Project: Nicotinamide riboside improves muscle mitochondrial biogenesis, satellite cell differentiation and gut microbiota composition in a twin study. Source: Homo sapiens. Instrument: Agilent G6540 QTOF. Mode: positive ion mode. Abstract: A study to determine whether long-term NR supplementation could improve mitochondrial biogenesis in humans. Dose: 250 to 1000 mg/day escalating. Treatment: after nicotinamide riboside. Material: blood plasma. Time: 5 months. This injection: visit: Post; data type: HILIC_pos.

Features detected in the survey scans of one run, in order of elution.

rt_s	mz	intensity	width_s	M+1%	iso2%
291	608.878	1.4e3	9	-	-
291	1100.768	7.9e2	4	-	-
291	241.157	7.3e2	7	-	-
291	964.783	7.1e2	10	-	-
291	1032.772	6.8e2	9	-	-
291	364.338	6.3e2	2	-	-
291	1236.736	6.1e2	7	-	-
291	880.827	5.5e2	5	-	-
291	762.821	5.4e2	8	-	-
291	1440.693	4.9e2	5	-	-
291	1508.677	4.2e2	7	-	-
292	540.889	8.0e2	10	-	-
292	409.373	4.9e2	26	-	-
292	237.232	4.9e2	10	-	-
292	559.517	4.6e2	17	-	-
293	896.795	7.3e2	13	-	-
293	142.097	5.4e2	10	-	-
293	363.312	4.6e2	8	-	-
293	443.330	3.8e2	6	-	-
293	533.960	1.2e3	2	-	-
293	104.053	9.7e2	2	-	-
293	669.933	8.3e2	2	-	-
293	527.435	6.6e2	21	-	-
293	898.798	4.5e2	11	-	-
294	133.032	1.3e3	3	-	-
294	227.174	6.5e2	2	-	-
294	256.177	4.9e2	22	-	-
294	322.286	4.7e2	8	-	-
295	692.835	9.8e2	12	-	-
295	377.327	7.4e2	13	-	-
295	490.870	5.3e2	10	-	-
295	210.159	5.0e2	10	-	-
296	144.102	1.3e3	5	-	-
296	420.885	1.1e3	12	-	-
296	624.846	1.0e3	12	-	-
296	243.288	8.5e2	5	-	-
296	266.223	6.7e2	16	-	-
296	203.064	5.2e2	12	-	-
296	90.935	4.9e2	4	-	-
296	157.134	4.8e2	21	-	-
296	966.778	4.6e2	9	-	-
296	830.805	3.8e2	9	-	-
296	284.294	9.9e2	30	-	-
296	760.822	9.0e2	11	-	-
296	354.895	5.6e2	9	-	-
296	414.269	4.9e2	11	-	-
296	886.765	4.0e2	9	-	-
297	676.863	5.1e2	11	-	-
297	526.431	1.9e3	103	-	-
297	103.955	1.9e3	15	-	-
297	180.049	5.8e2	15	-	-
297	174.124	5.1e2	12	-	-
297	694.830	4.9e2	10	-	-
298	488.872	1.3e3	12	-	-
298	556.859	1.1e3	11	-	-
298	284.297	9.8e2	21	-	-
298	584.474	6.8e2	7	-	-
298	215.125	5.1e2	2	-	-
298	225.129	4.5e2	6	-	-
298	708.502	3.7e2	6	-	-
299	352.897	1.1e3	12	-	-
299	218.920	7.1e2	9	-	-
299	284.909	6.9e2	9	-	-
299	453.399	4.7e2	5	-	-
299	410.857	4.5e2	4	-	-
299	173.079	2.1e3	20	-	-
299	216.923	1.7e3	12	-	-
299	143.117	6.8e2	21	-	-
299	193.144	4.7e2	7	-	-
299	628.497	4.0e2	16	-	-
299	145.076	4.0e2	20	-	-
300	570.457	1.4e3	53	-	-
300	382.378	1.0e3	10	-	-
300	105.953	8.0e2	3	-	-
300	336.312	7.9e2	17	-	-
300	59.060	5.1e2	6	-	-
300	351.331	3.9e2	6	-	-
300	395.353	6.5e2	6	-	-
300	223.153	6.3e2	14	-	-
300	322.282	6.0e2	5	-	-
300	546.831	5.8e2	8	-	-
301	468.390	1.5e3	25	-	-
301	82.944	6.2e2	5	-	-
301	707.491	5.8e2	8	-	-
301	644.497	5.2e2	13	-	-
301	428.333	3.8e2	4	-	-
302	470.997	1.1e3	3	-	-
302	460.969	1.0e3	3	-	-
302	270.958	9.8e2	5	-	-
302	395.357	7.4e2	16	-	-
302	300.203	4.9e2	7	-	-
302	131.162	4.3e2	8	-	-
302	560.966	4.3e2	2	-	-
302	557.450	4.0e2	10	-	-
302	302.968	4.0e2	3	-	-
303	593.019	2.1e3	2	-	-
303	259.006	1.6e3	4	-	-
303	761.049	1.2e3	2	-	-
303	348.975	1.0e3	4	-	-
303	326.992	8.3e2	3	-	-
303	227.174	7.2e2	6	-	-
303	469.392	5.2e2	57	-	-
303	363.309	4.5e2	13	-	-
304	280.987	2.3e3	4	-	-
304	452.394	1.5e3	42	-	-
304	234.982	1.1e3	4	-	-
304	435.318	5.0e2	2	-	-
304	158.066	7.8e2	3	-	-
304	272.954	7.0e2	4	-	-
304	316.322	6.4e2	16	-	-
304	209.138	4.9e2	16	-	-
304	378.320	4.7e2	5	-	-
304	244.189	4.5e2	4	-	-
304	251.187	4.0e2	5	-	-
305	239.149	9.1e2	38	-	-
305	391.203	5.7e2	2	-	-
305	180.049	1.4e3	5	-	-
305	156.113	5.7e2	6	-	-
306	241.155	1.6e3	7	-	-
306	122.054	6.6e2	7	-	-
306	272.233	5.5e2	4	-	-
306	208.134	5.5e2	16	-	-
306	615.486	4.8e2	20	-	-
307	571.461	6.9e2	35	-	-
307	145.097	4.7e2	6	-	-
307	199.133	4.6e2	6	-	-
307	141.064	4.3e2	6	-	-
307	196.024	3.8e2	3	-	-
307	55.054	8.5e2	2	-	-
307	663.452	8.2e2	13	57	-
307	284.909	7.6e2	4	-	-
307	298.025	7.1e2	2	-	-
307	537.532	6.7e2	6	-	-
307	386.125	5.9e2	5	-	-
308	148.097	2.2e3	2	-	-
308	200.068	8.6e2	2	-	-
308	334.135	3.9e2	3	-	-
308	228.022	2.0e3	3	-	-
308	323.218	1.9e3	2	-	-
308	217.994	1.1e3	3	-	-
308	496.423	1.1e3	9	-	-
308	363.997	6.8e2	2	-	-
308	125.021	6.5e2	2	-	-
308	213.197	4.7e2	15	-	-
308	288.089	4.5e2	3	-	-
308	134.966	4.0e2	13	-	-
308	416.148	3.8e2	3	-	-
309	430.162	2.2e3	5	-	-
309	154.027	2.0e3	3	-	-
309	359.126	1.6e3	5	26	-
309	60.081	1.3e3	3	-	-
309	778.514	6.0e2	3	-	-
309	384.348	6.0e2	10	-	-
309	501.197	5.6e2	4	-	-
309	528.199	4.3e2	4	-	-
309	158.092	4.2e2	4	-	-
310	243.288	5.7e2	29	-	-
310	266.174	3.8e2	10	-	-
311	556.442	9.1e2	45	-	-
311	513.419	5.4e2	31	-	-
311	215.139	4.3e2	13	-	-
311	59.060	4.3e2	10	-	-
311	428.382	4.3e2	6	-	-
311	679.509	4.2e2	21	-	-
311	227.175	7.2e2	7	-	-
311	309.226	5.6e2	20	-	-
311	119.016	4.8e2	3	-	-
312	708.497	4.1e2	7	-	-
312	391.343	4.1e2	15	-	-
313	127.086	3.9e2	7	-	-
313	284.909	6.3e2	4	-	-
313	352.896	4.2e2	7	-	-
313	450.322	4.1e2	6	-	-
314	130.086	1.7e3	4	-	-
314	222.113	1.1e3	22	-	-
314	380.337	1.0e3	48	-	-
314	174.124	5.8e2	19	-	-
314	311.314	3.9e2	7	-	-
315	382.380	1.0e3	15	-	-
315	245.161	8.9e2	2	-	-
315	145.985	4.3e2	13	-	-
315	541.450	3.9e2	13	-	-
316	360.126	6.2e2	15	-	-
316	142.096	5.0e2	9	-	-
316	140.068	1.7e3	21	-	-
316	265.115	5.5e2	3	-	-
316	497.423	4.9e2	25	-	-
317	408.368	1.2e3	35	-	-
318	132.102	1.3e3	59	-	-
318	540.446	9.2e2	81	-	-
318	157.169	4.9e2	5	-	-
318	157.132	3.9e2	8	-	-
318	386.123	9.6e2	7	-	-
318	537.537	4.8e2	10	-	-
318	156.110	4.6e2	6	-	-
318	407.336	4.0e2	4	-	-
319	377.325	8.5e2	18	-	-
319	223.215	6.5e2	7	-	-
319	266.171	5.3e2	8	-	-
319	330.097	4.3e2	9	-	-
319	614.483	8.6e2	47	-	-
319	308.295	7.0e2	4	-	-
319	156.948	6.0e2	5	-	-
320	123.044	1.4e3	3	-	-
320	416.147	1.1e3	18	36	-
320	483.408	7.7e2	49	-	-
320	362.020	6.6e2	2	-	-
320	628.499	4.7e2	19	-	-
320	90.935	4.3e2	12	-	-
320	195.185	4.1e2	19	-	-
320	384.349	4.0e2	6	-	-
321	599.235	8.7e2	6	-	-
321	119.049	7.3e2	3	-	-
321	295.212	6.5e2	23	-	-
321	432.120	5.4e2	6	-	-
321	415.057	4.3e2	3	-	-
321	198.127	2.2e3	144	-	-
321	376.305	9.4e2	5	-	-
321	193.142	7.4e2	20	-	-
321	569.382	4.8e2	18	-	-
321	128.081	4.0e2	21	-	-
321	528.200	3.9e2	8	-	-
322	145.076	5.0e2	15	-	-
322	156.114	4.8e2	13	-	-
322	196.149	3.9e2	3	-	-
322	439.382	8.0e2	34	-	-
322	163.060	6.4e2	12	-	-
322	425.366	4.9e2	26	-	-
322	679.508	4.6e2	5	-	-
322	336.315	4.1e2	3	-	-
323	359.125	2.1e3	18	-	-
323	276.145	1.7e3	4	-	-
323	251.184	1.2e3	3	-	-
323	174.125	6.6e2	7	-	-
323	309.229	5.7e2	13	-	-
323	123.056	4.3e2	12	-	-
324	138.057	8.6e2	7	-	-
324	225.133	7.1e2	18	-	-
324	199.129	5.8e2	6	-	-
324	244.079	5.7e2	5	-	-
324	237.234	5.2e2	14	-	-
324	265.116	4.4e2	12	-	-
324	472.171	4.1e2	16	-	-
324	143.082	1.2e3	2	-	-
324	378.327	5.0e2	6	-	-
324	300.202	4.3e2	20	-	-
324	362.331	4.0e2	9	-	-
324	330.101	4.0e2	13	-	-
325	413.266	1.7e3	21	-	-
325	105.042	1.4e3	22	-	-
325	364.341	7.9e2	23	-	-
325	584.475	4.9e2	13	-	-
326	80.948	1.4e3	15	-	-
326	685.434	1.0e3	20	-	-
326	386.125	8.7e2	18	-	-
326	334.136	6.7e2	19	-	-
326	241.131	6.6e2	4	-	-
326	358.308	4.9e2	11	-	-
326	541.448	3.8e2	9	-	-
327	406.329	9.5e2	26	-	-
327	223.154	8.7e2	17	-	-
327	237.169	7.6e2	12	-	-
327	256.175	6.3e2	21	-	-
327	82.945	6.3e2	24	-	-
327	199.101	6.3e2	11	-	-
327	336.311	4.6e2	6	-	-
327	391.342	4.6e2	5	-	-
327	311.313	4.5e2	5	-	-
327	358.303	4.5e2	5	-	-
327	457.162	4.5e2	6	-	-
327	226.191	4.3e2	6	-	-
327	376.307	4.9e2	5	-	-
327	157.171	3.8e2	5	-	-
328	512.415	1.2e3	44	-	-
328	142.096	7.2e2	10	-	-
328	212.144	6.6e2	5	-	-
328	145.050	5.5e2	9	-	-
328	224.095	5.0e2	10	-	-
329	152.072	4.1e2	4	-	-
329	265.022	3.9e2	9	-	-
329	221.026	1.8e3	12	-	-
329	145.098	9.5e2	5	-	-
329	155.080	5.8e2	11	-	-
329	288.088	5.0e2	9	-	-
329	407.075	4.6e2	11	-	-
330	195.074	1.6e3	3	-	-
330	79.989	7.6e2	12	-	-
330	202.068	4.4e2	8	-	-
330	281.194	4.4e2	5	-	-
330	251.153	4.2e2	9	-	-
330	267.177	4.2e2	6	-	-
330	587.545	3.9e2	13	-	-
330	391.103	1.3e3	10	-	-
330	212.147	8.3e2	30	-	-
330	394.164	5.9e2	12	-	-
330	210.159	5.8e2	10	-	-
330	686.439	5.5e2	17	-	-
330	242.220	4.6e2	13	-	-
330	378.328	4.5e2	9	-	-
330	289.070	4.3e2	10	-	-
330	156.114	4.3e2	5	-	-
331	501.198	1.7e3	16	33	-
331	390.103	4.2e2	4	-	-
331	345.096	4.2e2	7	-	-
331	333.299	4.0e2	6	-	-
332	266.173	1.0e3	10	-	-
332	559.517	6.1e2	22	-	-
332	196.126	5.6e2	34	-	-
332	412.086	5.1e2	4	-	-
332	216.923	4.1e2	8	-	-
332	237.231	4.0e2	8	-	-
332	440.380	3.9e2	9	-	-
332	180.086	2.0e3	13	-	-
332	413.084	1.6e3	10	-	-
332	161.093	1.5e3	2	-	-
332	141.066	9.8e2	5	-	-
332	377.323	6.2e2	4	-	-
333	376.299	8.8e2	9	-	-
333	571.460	5.9e2	13	-	-
333	115.087	3.8e2	9	-	-
333	173.129	2.0e3	4	-	-
333	450.320	4.4e2	20	-	-
333	174.122	4.3e2	14	-	-
333	209.136	3.9e2	8	-	-
334	143.079	6.8e2	5	-	-
334	212.175	6.5e2	5	-	-
335	143.082	7.8e2	4	-	-
335	309.229	5.9e2	5	-	-
335	336.319	4.0e2	8	-	-
335	364.338	3.9e2	5	-	-
335	441.997	1.7e3	2	-	-
335	278.123	1.2e3	3	-	-
335	251.038	1.2e3	2	-	-
335	336.310	6.2e2	8	-	-
335	185.959	4.4e2	4	-	-
336	420.016	2.2e3	2	-	-
336	295.001	1.3e3	3	-	-
336	463.978	1.3e3	3	-	-
336	316.982	1.3e3	4	-	-
336	148.003	1.2e3	3	-	-
336	435.322	6.7e2	10	-	-
336	572.234	5.7e2	6	-	-
336	195.187	5.0e2	8	-	-
337	193.142	6.7e2	8	-	-
337	226.156	5.0e2	7	-	-
337	172.107	3.9e2	4	-	-
337	391.341	5.3e2	15	-	-
337	142.097	4.3e2	12	-	-
337	295.207	4.3e2	8	-	-
338	187.058	6.8e2	4	-	-
338	295.212	6.1e2	10	-	-
338	784.520	5.2e2	6	-	-
338	197.128	4.7e2	4	-	-
338	384.345	4.5e2	20	-	-
338	145.075	4.8e2	22	-	-
340	284.911	3.9e2	6	-	-
340	199.129	2.1e3	4	36	-
340	413.268	1.7e3	3	-	-
340	90.976	1.7e3	4	-	-
340	294.940	1.5e3	2	-	-
340	144.064	1.3e3	2	-	-
340	173.080	1.1e3	10	-	-
340	250.178	1.0e3	4	-	-
340	105.042	9.6e2	6	-	-
340	414.270	8.4e2	8	-	-
340	360.324	7.9e2	2	-	-
340	285.297	4.2e2	10	-	-
341	217.155	2.3e3	2	-	-
341	158.964	1.4e3	6	-	-
341	361.021	9.5e2	8	-	-
341	362.928	8.9e2	3	-	-
341	216.922	5.6e2	6	-	-
341	281.197	4.1e2	13	-	-
341	157.170	1.3e3	33	-	-
341	80.948	8.5e2	10	-	-
341	226.160	7.7e2	7	-	-
341	395.357	7.5e2	42	-	-
341	277.091	6.2e2	2	-	-
341	309.227	4.7e2	10	-	-
341	237.234	4.2e2	2	-	-
342	339.344	9.6e2	10	-	-
342	339.038	8.7e2	12	-	-
342	129.065	6.1e2	5	-	-
342	479.216	4.1e2	5	-	-
343	56.049	1.1e3	5	-	-
343	501.195	6.0e2	5	-	-
343	438.130	4.7e2	5	-	-
343	300.200	4.6e2	8	-	-
343	333.298	4.1e2	12	-	-
343	130.159	2.0e3	62	-	-
343	424.363	1.4e3	111	-	-
343	227.174	8.1e2	8	-	-
343	644.494	5.2e2	26	-	-
344	784.527	6.4e2	5	71	-
344	557.445	4.2e2	27	-	-
344	146.081	4.2e2	4	-	-
345	350.326	1.3e3	21	-	-
345	460.112	6.9e2	6	-	-
345	409.371	5.1e2	9	-	-
346	148.097	6.4e2	6	-	-
